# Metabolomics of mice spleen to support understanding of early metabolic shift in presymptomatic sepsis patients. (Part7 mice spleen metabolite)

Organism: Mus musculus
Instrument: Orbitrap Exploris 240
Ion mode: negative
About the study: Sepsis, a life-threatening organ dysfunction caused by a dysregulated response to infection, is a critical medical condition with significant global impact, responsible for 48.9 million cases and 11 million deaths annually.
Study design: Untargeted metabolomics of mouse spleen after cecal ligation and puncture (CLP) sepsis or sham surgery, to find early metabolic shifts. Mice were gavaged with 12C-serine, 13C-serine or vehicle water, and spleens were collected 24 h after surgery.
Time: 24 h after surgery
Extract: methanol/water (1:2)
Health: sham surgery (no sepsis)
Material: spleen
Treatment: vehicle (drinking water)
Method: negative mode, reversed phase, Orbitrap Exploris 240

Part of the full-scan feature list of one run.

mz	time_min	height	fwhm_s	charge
349.152	5.70	1.5e5	3	-
436.134	5.70	1.1e5	3	-
329.183	5.70	9.5e4	3	-
910.940	5.70	7.4e4	3	2
322.141	5.70	6.4e4	3	-
303.120	5.70	5.9e4	3	-
219.845	5.71	1.0e5	9	-
170.833	5.71	6.6e4	11	-
231.135	5.72	4.4e5	3	-
528.268	5.72	1.5e5	3	-
441.176	5.72	1.3e5	3	-
352.164	5.72	1.2e5	3	-
346.162	5.72	1.2e5	3	-
379.184	5.72	9.7e4	3	-
595.183	5.72	9.4e4	3	-
519.193	5.72	8.7e4	3	-
563.246	5.72	6.4e4	3	-
330.052	5.72	6.2e4	3	-
102.949	5.73	3.3e5	3	-
358.123	5.73	2.7e5	3	-
344.183	5.73	2.6e5	3	-
389.053	5.73	2.3e5	3	-
373.209	5.73	1.7e5	3	-
379.024	5.73	1.6e5	3	-
368.995	5.73	1.1e5	3	-
344.055	5.73	9.6e4	3	-
896.998	5.73	9.4e4	3	-
375.171	5.73	6.4e4	3	-
381.021	5.73	5.6e4	3	-
126.881	5.74	2.4e5	15	-
239.903	5.74	1.8e5	15	-
338.184	5.74	1.1e5	3	-
238.858	5.74	7.3e4	7	-
167.928	5.74	7.1e4	15	-
258.916	5.74	6.8e4	14	-
757.364	5.74	6.5e4	3	-
881.513	5.76	4.8e5	3	2
904.516	5.76	2.8e5	3	2
136.910	5.76	2.7e5	15	-
180.900	5.76	2.5e5	15	-
580.285	5.76	2.0e5	3	-
326.830	5.76	1.1e5	12	-
371.266	5.76	9.6e4	3	-
483.221	5.76	6.9e4	3	-
163.929	5.76	5.8e4	9	-
273.109	5.77	4.2e5	3	1
387.102	5.77	1.2e5	3	-
227.104	5.77	8.7e4	5	-
732.394	5.77	6.8e4	3	2
414.029	5.77	6.2e4	3	-
309.109	5.77	6.1e4	3	-
221.842	5.77	6.1e4	7	-
358.047	5.77	5.9e4	3	-
410.205	5.78	1.2e5	3	-
373.123	5.78	1.1e5	3	-
357.214	5.78	9.1e4	3	-
377.044	5.78	8.4e4	5	-
391.112	5.78	6.4e4	5	-
302.172	5.78	5.9e4	4	-
358.198	5.79	2.9e5	3	1
306.992	5.79	2.0e5	3	-
290.115	5.79	1.6e5	3	-
403.068	5.79	1.5e5	3	-
372.139	5.79	1.4e5	3	-
343.976	5.79	1.2e5	3	-
281.099	5.79	1.1e5	3	-
358.071	5.79	9.7e4	3	-
308.988	5.79	6.4e4	3	-
383.011	5.79	5.5e4	3	-
570.143	5.80	4.1e5	3	-
543.108	5.80	3.3e5	3	-
335.034	5.80	3.1e5	3	-
325.005	5.80	2.4e5	3	-
334.026	5.80	2.2e5	3	-
271.015	5.80	2.1e5	3	-
350.172	5.80	2.0e5	3	-
583.150	5.80	2.0e5	3	-
88.040	5.80	1.8e5	3	-
308.000	5.80	1.5e5	3	-
337.034	5.80	1.4e5	3	-
331.141	5.80	1.3e5	3	-
303.096	5.80	1.3e5	3	-
480.964	5.80	1.2e5	3	-
545.105	5.80	1.1e5	3	-
349.102	5.80	1.1e5	3	-
351.078	5.80	1.1e5	3	-
376.037	5.80	1.1e5	3	-
393.039	5.80	9.9e4	3	-
368.007	5.80	8.7e4	3	-
318.113	5.80	8.2e4	3	-
403.021	5.80	7.9e4	3	-
448.019	5.80	7.4e4	3	-
317.021	5.80	6.7e4	3	-
345.972	5.80	6.3e4	3	-
342.968	5.80	5.9e4	3	-
272.023	5.80	5.8e4	3	-
254.080	5.80	5.8e4	3	-
377.183	5.81	2.2e5	3	1
382.101	5.81	2.1e5	3	-
925.029	5.81	1.8e5	3	2
378.036	5.81	9.2e4	3	-
327.002	5.81	7.7e4	3	-
393.009	5.81	7.3e4	3	-
918.480	5.81	6.9e4	3	-
382.980	5.81	6.9e4	3	-
374.981	5.82	1.7e5	3	-
392.035	5.82	1.6e5	3	-
434.204	5.82	1.1e5	3	-
323.998	5.82	1.1e5	4	-
398.184	5.82	1.1e5	5	-
385.009	5.82	1.0e5	3	-
226.120	5.82	8.6e4	3	-
948.032	5.82	8.5e4	3	2
274.141	5.82	7.5e4	3	-
316.151	5.82	6.9e4	4	-
332.031	5.83	4.9e5	3	1
322.003	5.83	2.9e5	3	-
286.177	5.83	2.8e5	5	-
311.974	5.83	1.5e5	3	-
402.178	5.83	1.5e5	3	-
287.034	5.83	1.4e5	3	-
917.031	5.83	1.0e5	3	-
400.170	5.83	8.6e4	4	-
366.016	5.84	4.4e5	3	-
478.129	5.84	3.5e5	2	-
859.417	5.84	3.1e5	3	1
488.158	5.84	3.1e5	2	-
355.987	5.84	2.2e5	3	-
437.241	5.84	1.2e5	3	-
398.155	5.84	6.4e4	3	-
512.113	5.86	5.0e5	3	1
522.142	5.86	4.2e5	2	1
342.052	5.86	3.8e5	3	1
130.087	5.86	2.8e5	4	-
593.330	5.86	2.6e5	3	-
486.294	5.86	2.4e5	3	1
227.104	5.86	2.4e5	3	-
318.149	5.86	1.7e5	3	-
476.136	5.86	1.6e5	3	-
477.143	5.86	1.1e5	3	-
321.018	5.86	9.8e4	3	-
575.182	5.86	9.7e4	3	-
298.141	5.86	9.5e4	3	-
585.210	5.86	9.4e4	3	-
305.045	5.86	9.2e4	3	-
118.993	5.86	8.9e4	100	-
344.182	5.86	6.9e4	3	-
329.984	5.86	6.9e4	3	-
203.087	5.86	6.3e4	4	-
202.122	5.87	4.3e5	3	-
157.135	5.87	3.7e5	3	-
326.997	5.87	3.5e5	4	-
300.041	5.87	3.4e5	4	-
269.112	5.87	3.0e5	3	-
425.239	5.87	2.7e5	3	-
328.994	5.87	2.3e5	4	-
490.149	5.87	2.0e5	3	-
459.176	5.87	1.9e5	3	-
317.094	5.87	1.8e5	4	-
500.178	5.87	1.8e5	3	-
315.117	5.87	1.5e5	4	-
557.101	5.87	1.4e5	3	-
227.121	5.87	1.3e5	3	-
369.037	5.87	1.2e5	3	-
473.220	5.87	1.2e5	3	-
458.980	5.87	1.1e5	3	-
515.152	5.87	1.1e5	3	-
237.101	5.87	9.3e4	3	-
331.082	5.87	9.0e4	3	-
525.161	5.87	8.5e4	2	-
245.131	5.87	7.6e4	3	-
337.100	5.87	7.3e4	3	-
487.207	5.87	7.3e4	3	-
350.003	5.87	6.8e4	3	-
299.054	5.87	6.7e4	3	-
414.034	5.87	6.7e4	5	-
399.273	5.87	6.2e4	2	-
371.230	5.87	5.9e4	3	-
292.010	5.87	5.6e4	3	-
286.102	5.87	5.6e4	3	-
102.949	5.88	3.8e5	12	-
233.096	5.88	2.2e5	3	-
446.980	5.88	1.8e5	3	-
290.013	5.88	1.8e5	4	-
359.025	5.88	7.6e4	3	-
305.081	5.88	6.5e4	3	-
342.167	5.88	6.2e4	5	-
766.418	5.88	5.9e4	4	-
436.951	5.88	5.8e4	3	-
320.023	5.89	4.6e5	3	-
345.128	5.89	4.0e5	3	1
522.156	5.89	3.6e5	3	1
559.347	5.89	3.4e5	2	-
338.149	5.89	1.5e5	3	-
416.165	5.89	1.2e5	5	-
331.060	5.89	1.2e5	2	-
321.031	5.89	9.8e4	2	-
340.146	5.89	5.8e4	3	-
420.210	5.90	3.7e5	3	-
357.214	5.90	2.1e5	3	-
403.220	5.90	1.9e5	3	-
356.000	5.90	1.8e5	3	-
322.020	5.90	1.3e5	3	-
846.375	5.90	1.2e5	3	1
357.997	5.90	1.0e5	3	-
279.084	5.91	4.7e5	3	1
136.910	5.91	2.7e5	11	-
180.900	5.91	2.3e5	11	-
430.181	5.91	1.7e5	3	-
352.164	5.91	1.6e5	3	-
128.878	5.91	1.5e5	7	-
424.007	5.91	1.3e5	3	-
183.848	5.91	1.3e5	6	-
391.199	5.91	9.3e4	3	-
193.877	5.91	7.1e4	5	-
221.843	5.91	6.6e4	5	-
331.178	5.91	6.3e4	3	-
162.839	5.92	3.7e5	7	-
215.868	5.92	2.7e5	5	-
125.873	5.92	2.7e5	4	-
126.881	5.92	2.2e5	8	-
170.871	5.92	1.9e5	7	-
227.894	5.92	1.9e5	5	-
239.903	5.92	1.8e5	10	-
229.874	5.92	1.7e5	6	-
217.866	5.92	1.6e5	5	-
155.874	5.92	1.6e5	7	-
137.899	5.92	1.6e5	6	-
127.870	5.92	1.6e5	5	-
211.918	5.92	1.2e5	6	-
219.845	5.92	9.4e4	5	-
185.845	5.92	9.0e4	7	-
258.916	5.92	7.6e4	11	-
207.837	5.92	7.6e4	3	-
189.858	5.92	7.5e4	5	-
248.887	5.92	7.2e4	5	-
205.840	5.92	7.1e4	5	-
167.928	5.92	6.6e4	8	-
149.887	5.92	6.5e4	6	-
123.902	5.92	6.4e4	5	-
456.030	5.93	6.4e4	3	-
457.123	5.93	6.4e4	3	-
488.053	5.93	6.3e4	3	-
311.107	5.94	4.1e5	4	1
276.102	5.94	4.0e5	3	-
343.130	5.94	2.4e5	3	1
312.079	5.94	1.8e5	3	-
358.198	5.94	8.9e4	5	-
875.428	5.94	7.8e4	3	1
378.035	5.94	6.3e4	3	-
558.236	5.95	4.0e5	3	-
354.021	5.95	3.7e5	3	-
548.207	5.95	3.3e5	3	-
329.081	5.95	2.8e5	3	-
355.028	5.95	2.4e5	3	1
356.018	5.95	2.2e5	3	-
319.052	5.95	2.1e5	3	-
516.341	5.95	2.0e5	3	-
244.076	5.95	1.5e5	3	-
343.149	5.95	1.2e5	3	-
297.143	5.95	1.0e5	3	-
328.073	5.95	9.6e4	3	-
370.084	5.95	8.4e4	3	-
372.083	5.95	7.5e4	3	-
331.081	5.95	7.3e4	3	-
475.011	5.95	7.2e4	3	-
321.049	5.95	6.9e4	3	-
390.095	5.95	6.6e4	3	-
318.044	5.95	6.5e4	3	-
727.342	5.95	6.5e4	4	-
230.153	5.95	6.4e4	3	-
314.076	5.95	6.4e4	3	-
362.054	5.95	5.6e4	3	-
102.949	5.96	3.1e5	7	-
538.165	5.96	2.4e5	3	1
664.348	5.96	2.4e5	3	2
400.170	5.96	1.9e5	3	-
322.154	5.96	1.3e5	3	-
421.209	5.96	9.7e4	3	-
355.198	5.96	6.9e4	3	-
359.183	5.96	6.7e4	3	-
405.144	5.96	6.2e4	3	-
412.220	5.96	5.9e4	3	-
481.144	5.96	5.9e4	3	-
323.125	5.98	1.8e5	3	-
380.194	5.98	1.8e5	2	-
542.205	5.98	1.7e5	3	-
314.136	5.98	1.7e5	3	-
334.189	5.98	1.3e5	2	-
328.188	5.98	1.2e5	3	-
383.995	5.98	6.7e4	3	-
128.035	5.98	5.6e4	4	-
373.123	5.99	4.6e5	3	-
241.119	5.99	3.9e5	3	1
358.047	5.99	2.4e5	3	-
481.242	5.99	1.9e5	3	-
313.049	5.99	1.6e5	3	-
349.026	5.99	1.2e5	3	-
281.112	5.99	1.2e5	3	-
663.265	5.99	1.2e5	3	-
348.018	5.99	1.2e5	3	-
444.196	5.99	1.1e5	4	1
359.055	5.99	7.9e4	3	-
413.204	5.99	7.2e4	3	-
445.279	5.99	6.2e4	3	-
354.052	5.99	5.8e4	3	-
868.413	6.00	2.5e5	3	2
408.178	6.00	1.4e5	3	-
721.307	6.00	1.1e5	3	-
350.172	6.00	9.8e4	3	-
267.111	6.00	6.9e4	3	-
277.141	6.00	6.7e4	3	-
267.081	6.01	3.8e5	3	-
288.157	6.01	9.2e4	3	-
393.191	6.01	5.9e4	3	-
491.236	6.02	4.8e5	3	-
875.427	6.02	3.2e5	3	1
414.186	6.02	2.9e5	3	1
344.031	6.02	2.8e5	3	-
267.096	6.02	2.4e5	3	-
345.039	6.02	2.1e5	3	-
210.077	6.02	1.6e5	3	-
628.829	6.02	1.6e5	3	-
299.034	6.02	1.4e5	3	-
340.037	6.02	1.4e5	3	-
335.011	6.02	1.3e5	3	-
546.315	6.02	1.1e5	3	-
183.114	6.02	9.1e4	3	-
338.149	6.02	8.6e4	3	-
363.189	6.02	8.1e4	3	-
513.219	6.02	7.6e4	2	-
244.130	6.02	6.6e4	3	-
794.418	6.02	5.8e4	3	-
413.027	6.02	5.7e4	3	-
332.125	6.03	4.0e5	3	-
651.782	6.03	2.3e5	3	2
343.199	6.03	1.9e5	3	-
291.102	6.03	1.7e5	2	-
336.170	6.03	1.4e5	3	-
457.192	6.03	9.5e4	3	-
335.136	6.03	5.9e4	3	-
464.265	6.04	2.7e5	3	1
542.281	6.04	1.7e5	3	1
491.284	6.04	1.6e5	2	-
474.294	6.04	1.5e5	2	-
240.135	6.04	1.3e5	3	-
428.288	6.04	1.0e5	3	-
422.118	6.04	9.5e4	3	-
318.167	6.04	5.8e4	5	-
321.985	6.05	4.1e5	3	-
648.354	6.05	4.0e5	3	2
520.112	6.05	3.4e5	3	1
319.097	6.05	2.9e5	3	-
322.993	6.05	2.4e5	3	-
323.982	6.05	1.8e5	3	-
287.016	6.05	1.6e5	3	-
269.073	6.05	1.4e5	3	-
357.961	6.05	1.3e5	3	-
328.019	6.05	1.2e5	3	-
333.021	6.05	1.1e5	3	-
324.990	6.05	8.9e4	3	-
359.958	6.05	7.6e4	3	-
371.230	6.05	7.2e4	4	-
652.340	6.05	6.0e4	3	-
538.119	6.06	3.8e5	3	-
639.348	6.06	3.2e5	3	-
527.255	6.06	3.0e5	3	-
351.029	6.06	2.3e5	3	-
339.992	6.06	1.9e5	3	-
129.056	6.06	1.8e5	4	-
574.096	6.06	1.6e5	3	-
341.000	6.06	1.4e5	3	-
357.214	6.06	1.2e5	3	-
461.244	6.06	1.1e5	4	-
375.969	6.06	9.3e4	3	-
422.193	6.06	9.2e4	3	-
296.092	6.06	8.0e4	3	-
112.988	6.06	7.0e4	3	-
277.100	6.06	6.7e4	3	-
271.070	6.06	6.6e4	3	-
462.151	6.06	6.5e4	4	-
329.183	6.06	6.4e4	4	-
377.966	6.06	6.3e4	3	-
341.989	6.06	6.2e4	3	-
373.173	6.06	5.7e4	3	-
350.021	6.08	4.1e5	3	-
581.256	6.08	2.9e5	3	1
692.362	6.08	2.5e5	3	2
348.160	6.08	1.8e5	3	-
947.522	6.08	1.5e5	3	2
521.182	6.08	1.2e5	3	-
344.183	6.08	1.1e5	3	-
750.427	6.08	1.0e5	2	-
535.250	6.08	1.0e5	3	-
411.225	6.08	8.5e4	4	-
530.259	6.08	7.8e4	3	-
334.144	6.08	6.8e4	3	-
436.197	6.08	6.5e4	4	-
369.214	6.09	3.6e5	3	1
392.108	6.09	3.1e5	2	-
